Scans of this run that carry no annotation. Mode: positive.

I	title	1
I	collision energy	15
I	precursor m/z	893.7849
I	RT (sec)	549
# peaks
  86.0974 / 44
  748.9514 / 26
  751.0217 / 35
  811.0475 / 27
  817.2760 / 41
  832.2946 / 31
  861.8891 / 29
  872.7352 / 27
  874.0717 / 26
  885.5789 / 33
  889.4163 / 26
  891.6644 / 39
  892.0951 / 49
  893.7932 / 100

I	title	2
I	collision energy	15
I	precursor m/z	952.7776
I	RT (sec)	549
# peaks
  716.6543 / 69
  746.9663 / 66
  812.3744 / 75
  824.4988 / 67
  836.3015 / 67
  850.7544 / 68
  860.0505 / 87
  869.7275 / 100
  870.1658 / 95
  932.1716 / 69
  935.7260 / 84
  939.0195 / 74
  939.1174 / 73
  950.2594 / 67

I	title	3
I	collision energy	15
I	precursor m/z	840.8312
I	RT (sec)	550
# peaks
  84.0822 / 66
  86.0978 / 68
  120.0813 / 69
  129.1048 / 100
  717.4316 / 57
  782.3424 / 68
  782.6498 / 78
  787.7709 / 54
  796.6000 / 77
  804.9547 / 92
  824.9951 / 64
  836.0630 / 63
  836.6749 / 62
  838.1574 / 57

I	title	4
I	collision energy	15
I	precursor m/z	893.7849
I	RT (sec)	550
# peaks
  84.0809 / 52
  129.1040 / 64
  779.4575 / 52
  792.4873 / 100
  812.8530 / 60
  825.8791 / 62
  840.7560 / 67
  867.6387 / 63
  868.5129 / 53
  870.6493 / 62
  876.2141 / 86
  878.6298 / 54
  891.7075 / 64
  891.7263 / 68

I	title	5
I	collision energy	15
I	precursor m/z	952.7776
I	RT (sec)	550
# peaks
  662.2009 / 74
  774.4777 / 48
  814.0797 / 47
  816.1801 / 55
  825.0312 / 36
  868.7813 / 44
  877.9576 / 40
  916.5112 / 100
  931.2529 / 41
  937.1793 / 60
  941.9661 / 49
  942.4765 / 40
  944.4048 / 88
  947.1947 / 57

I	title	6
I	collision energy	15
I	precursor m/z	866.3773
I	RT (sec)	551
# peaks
  86.0974 / 55
  129.1038 / 48
  604.1293 / 58
  707.9433 / 100
  791.4247 / 63
  806.6954 / 74
  811.9010 / 52
  812.3925 / 58
  834.2777 / 49
  837.0118 / 48
  841.9288 / 59
  848.0598 / 60
  851.3640 / 73
  856.6103 / 52

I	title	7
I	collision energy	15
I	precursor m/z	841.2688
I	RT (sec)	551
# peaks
  68.9353 / 85
  86.0973 / 56
  95.9412 / 48
  112.0978 / 61
  129.1025 / 90
  139.0816 / 49
  189.8873 / 53
  678.2737 / 47
  779.9799 / 55
  791.4664 / 54
  822.5500 / 62
  829.9719 / 100
  831.1328 / 55
  834.2176 / 93

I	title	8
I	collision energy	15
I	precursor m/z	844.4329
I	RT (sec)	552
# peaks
  86.0971 / 50
  736.6028 / 56
  738.6669 / 49
  776.8092 / 61
  781.5339 / 68
  792.4200 / 53
  800.8071 / 65
  814.7452 / 96
  821.5653 / 100
  824.4268 / 55
  825.9129 / 51
  831.3312 / 54
  840.9385 / 59
  842.2849 / 72

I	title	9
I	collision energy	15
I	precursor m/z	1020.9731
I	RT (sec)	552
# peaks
  99.0979 / 65
  852.2973 / 64
  855.1483 / 51
  873.2563 / 85
  887.9904 / 50
  896.8147 / 50
  960.0046 / 77
  978.3750 / 58
  1005.5552 / 48
  1008.3313 / 57
  1015.7106 / 92
  1017.0475 / 100
  1018.9723 / 51
  1019.4016 / 52

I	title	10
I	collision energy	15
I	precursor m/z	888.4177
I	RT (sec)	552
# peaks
  86.0972 / 45
  761.1903 / 47
  767.9713 / 68
  797.8810 / 49
  817.1302 / 41
  837.2757 / 45
  848.7921 / 44
  856.5379 / 86
  859.8370 / 57
  860.9462 / 63
  863.8187 / 45
  872.5193 / 55
  881.4604 / 100
  884.6924 / 100

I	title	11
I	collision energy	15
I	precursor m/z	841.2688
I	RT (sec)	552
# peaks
  84.0823 / 82
  86.0976 / 81
  120.0811 / 86
  129.1044 / 92
  693.5504 / 68
  788.0376 / 66
  796.1697 / 68
  803.4283 / 79
  812.2837 / 59
  823.3309 / 73
  835.4423 / 70
  839.1028 / 65
  839.5635 / 100
  841.2758 / 74

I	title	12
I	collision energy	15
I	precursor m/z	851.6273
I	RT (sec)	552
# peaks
  84.0815 / 80
  558.6573 / 50
  684.7438 / 86
  730.6296 / 51
  735.3891 / 52
  791.6492 / 74
  795.1285 / 48
  799.7958 / 73
  800.2101 / 49
  824.6512 / 46
  825.0800 / 56
  837.1855 / 57
  837.9327 / 51
  846.7681 / 100

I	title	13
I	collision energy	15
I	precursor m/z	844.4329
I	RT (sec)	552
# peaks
  86.0964 / 78
  120.0821 / 87
  686.6503 / 42
  710.8842 / 51
  757.1578 / 48
  761.9243 / 58
  772.3404 / 100
  779.7811 / 65
  787.6625 / 42
  793.4534 / 52
  812.1248 / 54
  815.0368 / 64
  826.0688 / 44
  830.8568 / 40

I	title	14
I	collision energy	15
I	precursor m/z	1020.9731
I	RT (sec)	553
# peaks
  741.9034 / 45
  780.6820 / 47
  786.2368 / 58
  832.6951 / 60
  834.9041 / 41
  959.1495 / 69
  965.9770 / 49
  982.9136 / 40
  989.7141 / 45
  998.1191 / 57
  1007.1758 / 58
  1017.6176 / 49
  1019.3486 / 65
  1019.4333 / 100

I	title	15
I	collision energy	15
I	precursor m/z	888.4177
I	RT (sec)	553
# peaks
  120.0806 / 67
  780.9125 / 79
  786.7680 / 65
  793.6657 / 84
  816.7717 / 82
  825.5964 / 100
  829.0989 / 94
  833.8572 / 72
  834.3359 / 64
  849.8436 / 73
  850.7417 / 74
  861.1269 / 83
  871.4384 / 64
  882.4755 / 76

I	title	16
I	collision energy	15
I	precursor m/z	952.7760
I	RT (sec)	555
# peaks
  812.6634 / 81
  814.1731 / 63
  836.2656 / 75
  859.5244 / 81
  892.5656 / 90
  904.4363 / 85
  905.1706 / 64
  923.5124 / 75
  938.3037 / 63
  940.9017 / 72
  948.3995 / 77
  949.1868 / 100
  951.1687 / 80
  951.2283 / 65

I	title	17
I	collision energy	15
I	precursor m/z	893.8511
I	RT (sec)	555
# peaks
  86.0975 / 84
  129.1026 / 100
  574.8651 / 69
  750.1978 / 84
  762.1508 / 78
  775.3477 / 68
  790.6953 / 90
  845.4457 / 68
  860.9336 / 71
  876.8890 / 69
  882.9677 / 88
  887.0087 / 70
  887.2189 / 83
  891.9102 / 84

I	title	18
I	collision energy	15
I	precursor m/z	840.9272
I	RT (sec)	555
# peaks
  84.0818 / 81
  129.1031 / 100
  699.3935 / 51
  715.1049 / 58
  717.4365 / 57
  731.0906 / 63
  733.4937 / 56
  781.8412 / 59
  816.5104 / 84
  823.4359 / 85
  827.9994 / 54
  830.3461 / 82
  831.0474 / 48
  837.1216 / 50

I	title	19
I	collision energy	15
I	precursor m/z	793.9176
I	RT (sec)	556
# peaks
  70.0641 / 48
  84.0810 / 100
  86.0965 / 73
  129.1026 / 90
  574.8662 / 61
  632.6857 / 43
  649.8712 / 44
  699.7595 / 55
  717.4390 / 76
  722.4698 / 70
  729.8799 / 74
  738.4821 / 51
  770.4119 / 47
  784.7114 / 46

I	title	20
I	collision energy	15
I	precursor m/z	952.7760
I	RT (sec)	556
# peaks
  129.1024 / 58
  786.1993 / 36
  879.3606 / 43
  925.4912 / 38
  934.7774 / 100
  939.0013 / 41
  940.0511 / 43
  940.8888 / 40
  941.4325 / 45
  941.6931 / 49
  941.7404 / 36
  941.9384 / 57
  945.0683 / 64
  951.0272 / 69

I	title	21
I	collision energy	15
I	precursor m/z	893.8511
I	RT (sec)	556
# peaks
  120.0827 / 43
  718.2306 / 52
  837.9401 / 42
  840.1379 / 42
  854.7303 / 52
  863.7982 / 44
  867.6097 / 44
  873.5357 / 44
  883.4737 / 53
  889.4643 / 47
  889.9127 / 70
  889.9336 / 100
  891.8798 / 42
  891.9747 / 73

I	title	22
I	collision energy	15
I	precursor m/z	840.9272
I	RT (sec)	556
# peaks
  120.0825 / 75
  129.1040 / 72
  717.4315 / 56
  717.9403 / 53
  752.9643 / 67
  789.0497 / 94
  797.4449 / 76
  801.1374 / 58
  802.4891 / 85
  824.4998 / 59
  827.5002 / 100
  830.0903 / 72
  831.2116 / 55
  838.1588 / 52

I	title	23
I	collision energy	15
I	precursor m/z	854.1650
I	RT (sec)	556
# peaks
  86.0986 / 34
  613.2081 / 62
  733.4704 / 36
  738.0687 / 49
  759.7982 / 35
  769.9771 / 34
  803.1989 / 52
  811.3026 / 45
  815.2991 / 32
  828.7357 / 42
  838.8514 / 94
  840.1672 / 100
  840.6240 / 42
  844.3403 / 47

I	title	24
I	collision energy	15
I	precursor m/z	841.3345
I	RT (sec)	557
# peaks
  50.9834 / 53
  78.8921 / 56
  748.1321 / 82
  752.2071 / 74
  761.9337 / 70
  767.6622 / 87
  781.1279 / 100
  793.6943 / 62
  795.4802 / 53
  811.8134 / 62
  817.3962 / 83
  829.6955 / 62
  830.3445 / 80
  835.1257 / 58

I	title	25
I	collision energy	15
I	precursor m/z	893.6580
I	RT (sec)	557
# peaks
  129.1034 / 61
  792.4598 / 70
  800.9202 / 45
  818.3497 / 72
  824.2049 / 44
  827.5947 / 59
  834.7842 / 93
  852.8146 / 50
  854.7816 / 46
  855.4974 / 100
  875.1459 / 51
  889.9276 / 57
  891.4884 / 44
  893.6560 / 93

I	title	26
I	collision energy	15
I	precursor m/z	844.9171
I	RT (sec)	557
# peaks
  129.1029 / 83
  639.1085 / 58
  650.0634 / 77
  759.3141 / 55
  795.9250 / 55
  823.3679 / 96
  830.5240 / 52
  832.6553 / 55
  836.0109 / 54
  837.5681 / 96
  838.1736 / 58
  842.9079 / 54
  843.2242 / 100
  843.3501 / 53

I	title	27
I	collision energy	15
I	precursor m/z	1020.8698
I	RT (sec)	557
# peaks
  81.0974 / 100
  823.2780 / 52
  847.4936 / 81
  902.3253 / 57
  910.9562 / 54
  940.3669 / 81
  972.3893 / 67
  978.8253 / 81
  995.7582 / 51
  1010.6566 / 62
  1016.4560 / 57
  1016.7974 / 53
  1018.9242 / 51
  1019.1977 / 54

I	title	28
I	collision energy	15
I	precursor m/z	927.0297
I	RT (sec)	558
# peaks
  70.0661 / 57
  632.8753 / 64
  711.3340 / 55
  762.8375 / 63
  820.3245 / 79
  827.5012 / 53
  861.3632 / 58
  883.7631 / 100
  891.2405 / 55
  891.9279 / 55
  893.7599 / 65
  900.3940 / 69
  904.8498 / 57
  915.4753 / 55

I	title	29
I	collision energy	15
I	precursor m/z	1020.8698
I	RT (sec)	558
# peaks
  129.1039 / 48
  733.2396 / 46
  831.8176 / 42
  888.5145 / 41
  891.8973 / 74
  913.4422 / 45
  976.1031 / 52
  981.8662 / 48
  989.5741 / 100
  992.3512 / 52
  996.1692 / 61
  1013.4061 / 83
  1015.0078 / 54
  1016.5132 / 50

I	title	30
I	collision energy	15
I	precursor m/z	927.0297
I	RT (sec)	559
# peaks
  672.7691 / 50
  810.8239 / 56
  821.0939 / 64
  839.8374 / 45
  861.1099 / 45
  873.1898 / 48
  879.2619 / 54
  893.8331 / 45
  905.7883 / 66
  906.2624 / 44
  912.7010 / 76
  913.3529 / 100
  917.7612 / 67
  925.1973 / 61

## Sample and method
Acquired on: Waters SYNAPT G2-S
